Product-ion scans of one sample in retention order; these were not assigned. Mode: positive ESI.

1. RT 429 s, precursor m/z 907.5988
strong (>30%): 907.5969
weak (<5%): 85.0993 103.0733 249.0425 309.2762 310.2820 625.3325 903.6571 904.5417 904.6003 904.6485 905.5990

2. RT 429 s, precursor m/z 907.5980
strong (>30%): 907.5973
weak (<5%): 85.1021 99.1116 133.0854 307.2594 309.2818 625.3387 845.6192 869.5362 903.5452 903.6582 904.5287 904.6352 905.5796

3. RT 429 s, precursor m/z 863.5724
strong (>30%): 863.5704
weak (<5%): 89.0593 133.0858 184.0719 205.0156 219.1195 309.2800 310.2843 581.3180 781.4836 860.5161 860.6317 861.4946 861.5427

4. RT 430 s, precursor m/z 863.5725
strong (>30%): 863.5699
weak (<5%): 85.0994 89.0578 133.0866 177.1172 184.0765 309.2794 310.2880 859.5264 859.6039 860.4796 861.4913 861.5677 861.6224

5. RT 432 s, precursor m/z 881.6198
strong (>30%): 881.6179
weak (<5%): 133.0822 178.9965 225.0277 309.2737 623.4855 819.5011 863.5566 877.5477 877.6533 878.5574 878.6606 879.5186 879.5683

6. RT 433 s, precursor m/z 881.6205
strong (>30%): 881.6164
weak (<5%): 119.0826 189.0457 215.1288 219.1150 283.2596 842.1434 877.5464 877.6739 878.0319 878.5482 878.6604 879.4788 879.5720

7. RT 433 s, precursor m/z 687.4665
strong (>30%): 687.4645
medium (5-30%): 684.4171
weak (<5%): 85.0999 89.0588 131.1073 133.0865 161.0482 271.2628 283.2589 309.2839 625.4927 669.5347 684.9277 685.4390

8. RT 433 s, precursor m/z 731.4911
strong (>30%): 731.4927
weak (<5%): 89.0586 133.0858 177.1111 215.1296 283.2606 309.2849 727.9335 728.4510 728.9384 729.3566 729.4482 729.5001 729.9547

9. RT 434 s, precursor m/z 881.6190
strong (>30%): 881.6190
weak (<5%): 101.0551 163.1123 259.1545 467.3796 877.5446 877.6137 877.6532 877.9921 878.5491 878.6670 879.5610 879.6729 880.0183

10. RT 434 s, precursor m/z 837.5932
strong (>30%): 837.5930
weak (<5%): 89.0593 283.2590 293.0676 309.2767 651.5326 652.5461 833.5292 833.6484 834.4745 834.5396 834.9628 835.0065 835.5569

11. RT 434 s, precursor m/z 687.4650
strong (>30%): 687.4650
medium (5-30%): 309.2787 684.4307 684.9282 685.4182
weak (<5%): 89.0571 133.0864 184.0724 215.1278 271.2672 283.2641 329.3070 405.2098 669.5099

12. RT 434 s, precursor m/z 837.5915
strong (>30%): 837.5922
weak (<5%): 309.2798 575.4961 651.5278 652.5388 833.4583 833.5407 833.6443 834.5319 834.6450 834.9917 835.4901 835.5681 835.9912

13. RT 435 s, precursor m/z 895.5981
strong (>30%): 895.5989
weak (<5%): 283.2603 284.2621 309.2747 554.3610 639.3565 891.5390 891.5908 891.6520 892.5674 892.6445 893.0670 893.5931 894.0591

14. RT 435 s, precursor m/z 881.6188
strong (>30%): 881.6171
weak (<5%): 89.0604 205.0151 309.2857 839.9061 877.4798 877.5559 877.6669 878.5663 878.6602 879.0402 879.4938 879.5587 879.6072

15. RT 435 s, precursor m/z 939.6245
strong (>30%): 939.6307
weak (<5%): 133.0789 283.2692 284.2672 310.2943 335.2971 611.3868 901.3116 935.6640 936.6309 937.0898 937.5928 937.7213 938.0710

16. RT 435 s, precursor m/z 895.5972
strong (>30%): 895.5995
weak (<5%): 177.1102 184.0728 283.2653 284.2670 285.2742 856.5005 891.5732 891.6434 892.5649 893.0698 893.5038 893.5570 893.6157

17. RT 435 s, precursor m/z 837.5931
strong (>30%): 837.5909
weak (<5%): 85.1018 123.1146 133.0867 304.6692 309.2779 539.2850 652.5374 833.5199 833.5860 833.6277 834.5231 835.5037 835.5771

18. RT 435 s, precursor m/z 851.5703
strong (>30%): 851.5726
weak (<5%): 283.2623 284.2695 309.2769 341.2014 595.3298 847.5460 847.6231 848.5377 849.0405 849.4596 849.5459 849.6272 850.0621

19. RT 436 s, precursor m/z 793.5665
strong (>30%): 793.5640
weak (<5%): 184.0754 205.0176 215.1305 283.2667 789.4789 789.6078 789.9802 790.4604 790.5197 791.0021 791.4399 791.4842 791.5497

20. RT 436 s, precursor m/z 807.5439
strong (>30%): 807.5454
weak (<5%): 133.0871 184.0724 215.1284 283.2618 284.2622 551.3051 767.4531 803.5302 803.5904 804.5234 804.5740 805.0137 805.5145

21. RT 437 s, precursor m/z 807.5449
strong (>30%): 807.5456
weak (<5%): 184.0726 283.2627 284.2668 551.3004 803.5916 804.5183 804.5960 805.0144 805.5117 805.5593 806.0146

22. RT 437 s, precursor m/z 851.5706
strong (>30%): 851.5729
weak (<5%): 83.0913 133.0888 283.2617 284.2647 595.3333 811.4813 847.4852 847.6238 848.0035 848.5330 848.6268 849.0474 849.5474

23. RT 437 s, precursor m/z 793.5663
strong (>30%): 793.5656
weak (<5%): 89.0573 184.0727 283.2612 309.2798 701.5143 789.5037 789.6155 790.0181 790.5145 790.9856 791.4913 791.5493 791.9724

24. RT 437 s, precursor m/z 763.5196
strong (>30%): 763.5200
weak (<5%): 187.1323 215.1324 283.2630 284.2626 309.2793 310.2846 724.4413 759.9677 760.4462 760.4818 760.9828 761.5097 761.9543

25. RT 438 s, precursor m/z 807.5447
strong (>30%): 807.5462
weak (<5%): 184.0724 283.2652 284.2686 551.3083 767.4601 803.5049 803.5990 804.5177 804.5999 805.0146 805.5280 806.0068

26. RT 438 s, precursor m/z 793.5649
strong (>30%): 793.5653
weak (<5%): 127.1097 177.1147 249.0413 309.2766 772.3757 789.4383 789.5139 789.6052 790.0266 790.4778 790.9731 791.5403 792.0012

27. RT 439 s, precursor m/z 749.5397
strong (>30%): 749.5377
weak (<5%): 133.0847 199.1372 283.2622 309.2821 319.0887 707.4037 729.4165 745.5806 745.9856 746.4180 746.4783 746.9745 747.5206

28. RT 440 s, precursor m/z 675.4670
strong (>30%): 675.4659
weak (<5%): 89.0606 184.0730 249.0393 283.2643 284.2712 309.2800 311.2868 419.2210 635.3888 672.4018 672.4326 672.5215 673.4368

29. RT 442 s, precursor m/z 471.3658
strong (>30%): 471.3658
medium (5-30%): 469.3143
weak (<5%): 83.0848 85.1000 175.1472 286.2064 468.9466 469.2277 469.7895

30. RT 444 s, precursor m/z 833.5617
strong (>30%): 833.5601
weak (<5%): 133.0859 184.0726 309.2766 310.2806 575.3173 651.5260 829.5226 829.6085 830.4716 830.6202 830.9879 831.5474 832.0175

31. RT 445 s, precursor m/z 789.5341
strong (>30%): 789.5334
weak (<5%): 309.2789 310.2836 311.2927 507.2769 531.3052 785.5880 787.4742

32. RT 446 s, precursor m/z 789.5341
strong (>30%): 789.5342
weak (<5%): 89.0586 133.0852 205.0152 249.0436 250.0478 309.2798 310.2791 507.2755 531.2954 532.2977 785.5787 785.9731 787.4939

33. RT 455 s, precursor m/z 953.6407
strong (>30%): 953.6404
weak (<5%): 133.0860 311.2945 312.2980 669.3807 865.5916 949.5487 949.6658 950.3779 950.5633 950.6388 950.6845 951.5704 951.6456

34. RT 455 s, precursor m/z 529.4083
strong (>30%): 526.3790 529.4070
medium (5-30%): 527.3831
weak (<5%): 89.0590 151.1444 191.1790 265.2508 284.1793 309.2986 311.2921 439.2743 507.7280 509.3865 527.3328

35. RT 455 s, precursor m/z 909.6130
strong (>30%): 909.6155
weak (<5%): 123.1183 309.2750 311.2834 312.2924 555.3210 625.3392 888.6395 905.6196 905.6576 906.5676 907.5284 907.5820 908.0772

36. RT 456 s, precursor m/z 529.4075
strong (>30%): 529.4071
medium (5-30%): 526.3782 527.3865
weak (<5%): 99.0438 113.1316 155.0989 162.1164 177.1248 189.1646 205.0141 227.1244 311.2945 526.8566 527.3121

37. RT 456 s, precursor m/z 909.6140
strong (>30%): 909.6149
weak (<5%): 177.1117 283.2596 311.2914 312.2967 437.3182 625.3459 905.5266 905.5761 905.7066 906.4903 906.5983 907.5785 908.0730

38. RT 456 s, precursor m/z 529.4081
strong (>30%): 529.4066
medium (5-30%): 526.3792 527.3843
weak (<5%): 173.1128 227.1221 277.1315 293.0680 296.0808 311.2922 357.1918 382.1052 469.3719 521.3608 525.3785

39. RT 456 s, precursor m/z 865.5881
strong (>30%): 865.5872
weak (<5%): 309.2786 311.3031 437.3207 581.3187 825.4644 843.4646 861.5464 861.6263 862.5718 862.6255 863.4924 863.5540 864.0557

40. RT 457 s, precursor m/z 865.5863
strong (>30%): 865.5880
weak (<5%): 133.0857 309.2815 311.2946 312.2998 861.5417 861.6162 862.0430 862.5048 862.5820 863.5623 863.6222 864.0342 864.0662

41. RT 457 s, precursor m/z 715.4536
strong (>30%): 715.4518
medium (5-30%): 311.2931 312.2969 712.4307 712.9703 713.4745
weak (<5%): 89.0574 121.0961 185.1345 283.2569 284.2701 298.2858 388.7183 711.4612

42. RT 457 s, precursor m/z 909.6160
strong (>30%): 909.6144
weak (<5%): 215.1311 309.2821 523.3589 555.2996 625.3461 889.6472 905.5502 905.5924 905.6429 906.5577 907.5131 907.5817 907.6339

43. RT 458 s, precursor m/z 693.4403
strong (>30%): 693.4396
medium (5-30%): 311.2943 312.2923 689.4874 689.9263 690.4814 690.9494 691.4222 691.4752
weak (<5%): 89.0584 184.0682 205.0133 285.2794 309.2798

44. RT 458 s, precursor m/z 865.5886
strong (>30%): 865.5891
weak (<5%): 133.0874 283.2666 309.2733 311.2930 312.2961 582.3189 825.5073 861.5605 861.6274 862.4993 863.0199 863.5613 864.0486

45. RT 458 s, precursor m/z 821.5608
strong (>30%): 821.5613
medium (5-30%): 819.5289 820.0258
weak (<5%): 184.0769 215.1234 309.2820 310.2812 311.2961 817.4802 817.5510 818.0013 818.4540 818.4984 819.4300

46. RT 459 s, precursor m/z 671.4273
strong (>30%): 671.4293
medium (5-30%): 283.2636 311.2939 667.9156 668.4124 668.9232 669.4413
weak (<5%): 133.0831 309.2749 312.3029 401.2509 481.3544 660.4402 669.8835

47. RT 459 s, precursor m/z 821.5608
strong (>30%): 821.5609
medium (5-30%): 819.5262
weak (<5%): 89.0587 184.0715 199.1344 309.2781 311.2928 537.2914 781.4739 817.5302 818.0041 818.5116 819.0302 820.0337

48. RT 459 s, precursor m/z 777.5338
strong (>30%): 777.5342
medium (5-30%): 775.5033 775.9984
weak (<5%): 184.0713 283.2609 309.2784 310.2807 311.3016 493.2666 773.4653 773.9929 774.4866 774.5605 775.0135

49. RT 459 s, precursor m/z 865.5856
strong (>30%): 865.5874
medium (5-30%): 863.5605 864.0430
weak (<5%): 215.1275 309.2763 311.2939 312.3022 437.3209 545.3280 861.5835 862.5529 862.6179 863.0302 863.4892

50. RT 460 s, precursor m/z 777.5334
strong (>30%): 777.5339
medium (5-30%): 774.4861 775.5036 775.9982
weak (<5%): 184.0712 249.0407 283.2615 309.2761 310.2846 311.2892 312.2969 493.2552 773.9807 774.9874

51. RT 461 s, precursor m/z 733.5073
strong (>30%): 733.5067
medium (5-30%): 309.2798 731.4773 731.9745
weak (<5%): 133.0844 199.1297 215.1208 310.2781 312.2949 729.9133 730.1225 730.4121 730.4634 730.5175

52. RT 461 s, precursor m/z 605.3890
strong (>30%): 602.4326 605.3883
medium (5-30%): 89.0582 311.2942 601.4277 602.9166 603.4315
weak (<5%): 109.1031 133.0871 177.1160 309.2810 312.3018 594.9003 601.8697

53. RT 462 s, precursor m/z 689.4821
strong (>30%): 689.4797
medium (5-30%): 686.4344 687.4424 687.5018
weak (<5%): 177.1158 184.0833 205.0082 310.2775 311.2935 669.5234 685.9244 686.0932 686.9354 687.9466

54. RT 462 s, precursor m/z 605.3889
strong (>30%): 602.4323 605.3898
medium (5-30%): 311.2933 602.8979 603.4266
weak (<5%): 89.0574 97.0961 210.1192 263.1871 295.2279 312.2988 594.4047 601.4537 602.3600

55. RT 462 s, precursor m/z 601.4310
strong (>30%): 601.4283
medium (5-30%): 311.2947 598.3982 598.8946 599.3901 599.4627
weak (<5%): 99.0792 177.1152 199.1292 213.1009 309.2698 411.3341 417.9384 425.1982

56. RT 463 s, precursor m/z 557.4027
strong (>30%): 554.8777 557.4030
medium (5-30%): 109.1011 224.1388 309.2821 311.3003 537.3153 550.3865 554.3742 555.3767
weak (<5%): 123.1187 207.0649 236.0093 412.0566

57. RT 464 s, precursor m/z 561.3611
strong (>30%): 561.3620
medium (5-30%): 311.2945 558.4127
weak (<5%): 103.0747 133.0866 177.1138 221.1448 312.2949 558.8483 558.8895 559.3441 559.3984 559.4272 559.8481

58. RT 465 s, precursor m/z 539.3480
strong (>30%): 539.3475
medium (5-30%): 311.2945
weak (<5%): 89.0583 123.0796 133.0868 177.1118 312.2929 395.3768 413.3739 503.3164 536.3361 536.8597 537.3459 537.3865

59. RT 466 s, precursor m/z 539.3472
strong (>30%): 539.3473
medium (5-30%): 311.2953 312.2979 537.3779
weak (<5%): 143.1037 152.9844 184.9597 209.0062 257.2236 283.2827 322.2305 370.9411 468.3039 525.2884

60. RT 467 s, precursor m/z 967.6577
strong (>30%): 967.6565
weak (<5%): 227.1991 311.2953 312.2964 683.3774 963.5755 963.6202 963.6985 964.3332 964.6654 965.0944 965.5963 965.6680 966.1245
